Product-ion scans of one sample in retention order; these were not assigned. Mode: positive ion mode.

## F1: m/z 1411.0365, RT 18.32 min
+++ > 40 % | 1411.0558
++ 10–40 % | 1235.0842, 1234.1152
+ ≤ 10 % | 1236.1011, 1233.2542

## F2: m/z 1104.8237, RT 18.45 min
+++ > 40 % | 627.4581, 609.4347
++ 10–40 % | 1086.8813
+ ≤ 10 % | 973.7690, 628.1091, 591.5234, 558.4354

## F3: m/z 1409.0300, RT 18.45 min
+++ > 40 % | 1234.1082, 1233.1227

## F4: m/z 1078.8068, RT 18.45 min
+++ > 40 % | 609.3954, 606.5198, 521.4301
++ 10–40 % | 830.6378, 634.5139, 627.4096, 591.3853, 588.5092, 581.4003, 539.4429, 503.4203, 496.3143, 478.3016, 468.3129, 452.4087, 427.2888, 424.4143, 415.2544, 409.2811, 397.2446, 379.2329, 314.2073, 310.2113, 296.1959, 201.1234, 183.1120, 173.1279
+ ≤ 10 % | 747.6000, 599.4130, 514.3173, 510.3230, 383.2281, 268.2012, 231.1683, 227.1762, 215.1387

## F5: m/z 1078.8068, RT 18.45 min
+++ > 40 % | 627.4705
++ 10–40 % | 1060.8367, 609.4555
+ ≤ 10 % | 947.8163, 645.5892, 591.3995, 558.4317

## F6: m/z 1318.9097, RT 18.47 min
+++ > 40 % | 1301.0178, 1300.0831, 983.9844, 943.6414, 681.6723
++ 10–40 % | 1301.7893, 1286.8853, 1283.7269, 1256.0352, 1242.5334, 1212.0778, 1161.3445, 1152.8883, 1131.3356, 1129.8871, 1125.9901, 1048.2640, 1033.9923, 977.8274, 961.7877, 914.0557, 905.7378, 873.7319, 855.7216, 853.6133, 796.7194, 792.4597, 763.5358, 745.8407, 741.8557, 739.6588, 685.5374, 680.4335, 667.5362, 664.8617, 279.2110

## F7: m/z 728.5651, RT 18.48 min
+++ > 40 % | 184.0729
++ 10–40 % | 587.5214, 569.5112
+ ≤ 10 % | 551.5008, 363.3071, 362.3040, 303.2867, 302.2837

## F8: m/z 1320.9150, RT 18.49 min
+++ > 40 % | 1303.0310
++ 10–40 % | 1303.9956, 1284.9785, 1263.0355, 1163.1731
+ ≤ 10 % | 1289.1012, 1277.1853, 1267.2391, 1257.2334, 1244.9679, 1213.8597, 1202.0125, 1181.8643, 1178.8330, 1131.9988, 1045.5560, 1039.5983, 1023.8270, 1016.9180, 1012.9093, 990.0079, 930.8823, 893.7499, 881.4469, 870.8500, 819.6474, 801.9273, 794.5972, 779.8964, 742.5886, 734.5898, 706.7892, 525.3517, 513.6893, 352.3364, 340.3150

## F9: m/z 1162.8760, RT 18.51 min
+++ > 40 % | 609.3947
++ 10–40 % | 1015.6920, 757.0571, 660.5325, 627.4012, 592.5909, 591.3824, 547.4456, 496.3123, 478.4272, 478.3029, 450.4319, 397.2441, 296.1955, 252.8770, 239.7611, 201.1217, 195.8506
+ ≤ 10 % | 1119.8557, 443.7601, 405.7159, 292.9579, 160.8736

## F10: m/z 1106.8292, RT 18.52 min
+++ > 40 % | 1088.9163, 629.4376, 628.4323, 627.4380
++ 10–40 % | 975.8243, 611.4416, 610.4298, 609.4524
+ ≤ 10 % | 957.9272, 592.4509, 591.4632, 559.4269, 558.4393

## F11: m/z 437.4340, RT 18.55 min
+++ > 40 % | 437.4406, 419.3952
++ 10–40 % | 401.4008
+ ≤ 10 % | 391.4082, 305.3465, 165.0455, 137.0324, 123.0898, 111.1116

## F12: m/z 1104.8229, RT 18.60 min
+++ > 40 % | 627.4321, 609.4315
++ 10–40 % | 1104.8174, 1086.8770
+ ≤ 10 % | 973.8950, 955.7670, 645.5270, 591.4979, 558.4478

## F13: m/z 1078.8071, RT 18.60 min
+++ > 40 % | 609.3950, 606.5189, 591.3864, 521.4306
++ 10–40 % | 1078.7953, 634.5179, 627.4061, 581.4041, 563.3961, 539.4443, 496.3113, 478.2988, 468.3160, 452.4085, 450.3091, 427.2921, 424.4121, 409.2827, 397.2445, 314.2079, 296.1956, 201.1229, 183.1123, 173.1277
+ ≤ 10 % | 830.6363, 827.1321, 565.3876, 451.2885, 445.2982, 425.3832, 381.2822, 379.2336, 310.2130, 197.1498, 108.0957, 108.0742

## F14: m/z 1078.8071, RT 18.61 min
+++ > 40 % | 627.4366, 609.5073
++ 10–40 % | 1060.8806
+ ≤ 10 % | 947.8748, 929.8344, 645.5522, 591.4280, 558.3770

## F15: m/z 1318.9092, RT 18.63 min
+++ > 40 % | 1300.9464, 1286.9935, 1066.1144, 702.4368
++ 10–40 % | 1302.0618, 1283.7528, 1282.1377, 1141.8835, 1070.0490, 1009.9006, 1001.0082, 999.7963, 997.7837, 974.0384, 962.1249, 956.9065, 953.9417, 905.6224, 902.3679, 899.7557, 897.9359, 887.7358, 875.7361, 855.7836, 846.8105, 835.8498, 801.6840, 763.5217, 713.8950, 631.2795, 525.4633, 521.5878, 509.6700, 497.1460, 417.2574, 379.1521

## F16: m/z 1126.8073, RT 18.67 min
+++ > 40 % | 661.4037, 643.3894
++ 10–40 % | 1108.8135
+ ≤ 10 % | 961.7849, 625.4254, 592.4117

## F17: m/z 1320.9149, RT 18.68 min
+++ > 40 % | 1302.9664
++ 10–40 % | 1304.0205, 1301.9890, 1288.9525, 1284.9663, 1277.0267, 1262.6251, 1181.6237, 1053.8108, 992.6918, 838.4891, 703.7289, 544.5624
+ ≤ 10 % | 1264.5356, 1245.0822, 1233.8579, 1213.7920, 1182.2827, 1166.9552, 1162.0658, 1134.7876, 1068.0409, 1041.8145, 1021.9200, 994.0989, 929.6563, 913.7227, 862.8812, 844.9999, 799.5092, 775.4333, 731.7055, 704.5714, 550.5201, 538.5213, 534.5634

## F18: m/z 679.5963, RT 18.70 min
+++ > 40 % | 679.5961
++ 10–40 % | 338.2683, 152.0564
+ ≤ 10 % | 397.3418, 366.2997, 356.2789, 184.0730, 153.0604, 116.0702

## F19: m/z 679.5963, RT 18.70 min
+++ > 40 % | 338.2792
++ 10–40 % | 661.6991, 397.3561, 366.2923
+ ≤ 10 % | 662.6360, 660.7816, 620.6386, 524.6144, 425.4058, 356.2858, 339.2581, 184.0185, 151.9957

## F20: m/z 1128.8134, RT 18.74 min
+++ > 40 % | 1110.9548, 663.4255, 662.4163, 661.4155, 645.4127, 644.4111
++ 10–40 % | 677.4141, 676.4665, 643.5284
+ ≤ 10 % | 945.7482, 675.4926, 659.5450, 658.5258, 657.4404, 627.4285, 626.3916, 594.4604, 593.3311, 592.3804

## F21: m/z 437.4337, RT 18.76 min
+++ > 40 % | 437.4380, 419.3765
++ 10–40 % | 401.3753
+ ≤ 10 % | 420.3413, 395.3081, 391.3015, 381.2721, 353.3959, 345.3183, 339.4029, 331.3323, 319.3047, 303.2784, 277.2628, 235.2005, 137.0233, 125.1459, 123.1327, 109.1305

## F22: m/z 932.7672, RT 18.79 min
+++ > 40 % | 932.7585, 914.7695
++ 10–40 % | 915.8246, 897.7408, 896.8956, 856.8410, 655.3568
+ ≤ 10 % | 905.2263, 903.6764, 901.8740, 900.8586, 889.3861, 887.8070, 882.8720, 879.9665, 878.8772, 874.1787, 871.0402, 864.5834, 852.7252, 703.7709, 666.2908, 657.0842, 654.4377, 639.5126, 637.0349, 633.4678, 632.6301, 620.5970, 605.4643, 587.8951, 576.5971, 572.4381, 550.3280, 529.3627, 504.3648

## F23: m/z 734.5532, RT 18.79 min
+++ > 40 % | 276.2681, 184.0730
++ 10–40 % | 536.4815, 508.4869, 294.2785, 278.2471, 259.2416, 185.0766
+ ≤ 10 % | 692.6361, 556.5079, 554.4921, 538.4970, 524.4819, 498.3785, 472.3617, 374.3047, 356.2941, 274.2527, 186.0773, 147.1165, 135.1165, 133.1009, 121.1009, 98.0596, 95.0851

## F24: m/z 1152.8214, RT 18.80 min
+++ > 40 % | 675.4337, 661.3931, 657.4525
++ 10–40 % | 1134.8572, 643.4650
+ ≤ 10 % | 987.8774, 639.4886, 625.4694, 606.3774

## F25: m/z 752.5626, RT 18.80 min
+++ > 40 % | 752.5660, 184.0729
++ 10–40 % | 104.1065
+ ≤ 10 % | 466.3276, 166.0625

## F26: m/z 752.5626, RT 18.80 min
+++ > 40 % | 734.6825, 611.5980
++ 10–40 % | 735.7239, 733.8033, 694.7594, 572.4706, 183.9886
+ ≤ 10 % | 720.7480, 717.8074, 716.6679, 709.6240, 706.8290, 694.1199, 692.7070, 639.6112, 638.6286, 590.6362, 526.3340, 514.2946, 496.1516, 466.3606, 448.2874

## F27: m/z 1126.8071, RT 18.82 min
+++ > 40 % | 661.4491
++ 10–40 % | 1108.8844, 675.4523, 657.5060, 643.4416
+ ≤ 10 % | 961.8241, 625.4964, 592.4487

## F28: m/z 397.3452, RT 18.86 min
+++ > 40 % | 261.2173
++ 10–40 % | 379.3036, 177.1025, 163.0722
+ ≤ 10 % | 339.2474, 315.2913, 313.2559, 301.2419, 271.2802, 257.1647, 243.2465, 205.2302, 203.1483, 191.1347, 189.1824, 175.1098, 161.0355, 149.1459, 135.0210, 121.1592, 109.1253, 95.1257

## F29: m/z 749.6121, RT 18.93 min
+++ > 40 % | 505.4353, 477.4403
++ 10–40 % | 519.4511, 245.1851, 227.1751, 199.1798, 184.0728
+ ≤ 10 % | 707.6255, 647.6044, 636.5320, 633.5881, 523.4466, 491.4543, 378.2993, 185.0768

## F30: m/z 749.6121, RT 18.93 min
+++ > 40 % | 636.5198
++ 10–40 % | 731.6002, 618.5310
+ ≤ 10 % | 721.6213, 650.5922, 608.5776, 505.4631, 358.2368, 245.1475

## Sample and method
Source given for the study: soil microbial community
MS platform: LTQ Orbitrap Velos Pro
Time: 90 min after wet-up
Material: arid grassland soil
Treatment: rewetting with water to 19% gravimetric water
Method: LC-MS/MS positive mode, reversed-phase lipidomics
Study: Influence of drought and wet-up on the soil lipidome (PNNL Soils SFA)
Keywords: soil lipidomics, drought, wet-up
Accession: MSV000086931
